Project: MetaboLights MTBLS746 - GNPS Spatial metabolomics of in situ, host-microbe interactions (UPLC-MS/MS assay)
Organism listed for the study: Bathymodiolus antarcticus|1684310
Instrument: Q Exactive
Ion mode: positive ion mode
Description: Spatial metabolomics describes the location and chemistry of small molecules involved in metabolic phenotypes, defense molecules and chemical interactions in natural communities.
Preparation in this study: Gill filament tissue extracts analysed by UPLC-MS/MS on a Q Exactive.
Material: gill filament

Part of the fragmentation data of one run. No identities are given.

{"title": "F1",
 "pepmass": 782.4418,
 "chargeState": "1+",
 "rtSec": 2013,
 "peak_list": [[80.9484,70],[184.0731,24],[196.8651,28],[198.8622,33],[254.8236,55],[256.8207,100],[258.8175,39],[314.7791,36],[316.7755,21],[372.7381,26]]}

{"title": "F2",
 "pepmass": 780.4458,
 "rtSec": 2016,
 "peak_list": [[80.9484,75],[196.8653,47],[198.8619,35],[254.8236,92],[256.8206,100],[312.7824,19],[314.7792,40],[370.7404,19],[372.7378,33],[430.6962,22]]}

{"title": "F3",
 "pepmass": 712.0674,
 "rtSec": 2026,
 "peak_list": [[177.0436,100],[179.0406,86],[283.0497,20],[285.0468,50],[287.0433,18],[336.0526,52],[338.0497,79],[340.0470,71],[342.0429,15],[391.0531,21]]}

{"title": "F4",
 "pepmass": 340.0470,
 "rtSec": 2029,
 "peak_list": [[57.0708,56],[59.0500,55],[71.0376,57],[111.1175,67],[166.8381,54],[177.0435,78],[179.0406,100],[181.0379,76],[249.1040,53],[294.8724,54]]}

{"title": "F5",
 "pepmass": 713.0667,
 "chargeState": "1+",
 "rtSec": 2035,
 "peak_list": [[88.0641,18],[177.0435,100],[179.0405,90],[181.0376,26],[283.0492,29],[285.0468,65],[287.0443,31],[336.0528,20],[338.0498,56],[340.0473,57]]}

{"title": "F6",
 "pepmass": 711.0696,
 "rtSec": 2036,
 "peak_list": [[57.0706,7],[88.0642,20],[177.0435,100],[179.0405,70],[283.0500,48],[285.0473,56],[287.0446,19],[336.0523,33],[338.0500,61],[340.0467,9]]}

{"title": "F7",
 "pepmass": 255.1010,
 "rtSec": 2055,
 "peak_list": [[80.9484,35],[82.9454,3],[98.9846,100],[100.9890,3],[147.1128,18],[157.1336,14],[176.9894,2],[195.1375,5],[207.0799,3],[255.1007,28]]}

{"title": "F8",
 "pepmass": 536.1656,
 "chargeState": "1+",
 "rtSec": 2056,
 "peak_list": [[80.9485,42],[82.9455,7],[91.0579,14],[167.0555,40],[239.0954,7],[281.0509,13],[299.0616,100],[344.9767,15],[359.0278,12],[415.0359,7]]}

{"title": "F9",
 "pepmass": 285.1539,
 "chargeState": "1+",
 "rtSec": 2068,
 "peak_list": [[66.9697,19],[98.9846,9],[116.9665,100],[156.9975,12],[159.0131,73],[199.0446,34],[201.0601,19],[222.9687,9],[241.0914,48],[243.1066,23]]}

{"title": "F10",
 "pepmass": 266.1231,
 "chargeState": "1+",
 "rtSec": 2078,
 "peak_list": [[136.0618,8],[142.9820,5],[156.9975,41],[159.0131,6],[185.0289,8],[197.0289,21],[199.0444,81],[241.0912,100],[243.1065,32],[266.1238,17]]}

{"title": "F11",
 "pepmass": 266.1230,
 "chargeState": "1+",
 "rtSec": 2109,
 "peak_list": [[142.9821,13],[156.9976,33],[159.0131,6],[185.0287,13],[197.0288,22],[199.0444,73],[201.0602,3],[241.0912,100],[243.1068,21],[266.1236,3]]}

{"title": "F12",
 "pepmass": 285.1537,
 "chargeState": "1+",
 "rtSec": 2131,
 "peak_list": [[116.9665,100],[142.9819,5],[156.9975,22],[159.0131,74],[185.0288,3],[197.0290,7],[199.0445,29],[201.0600,20],[241.0912,46],[243.1065,16]]}

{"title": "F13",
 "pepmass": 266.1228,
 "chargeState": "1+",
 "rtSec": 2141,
 "peak_list": [[116.9665,6],[142.9819,15],[156.9975,42],[159.0134,8],[185.0288,15],[187.0445,6],[197.0286,24],[199.0444,94],[241.0912,100],[243.1069,26]]}
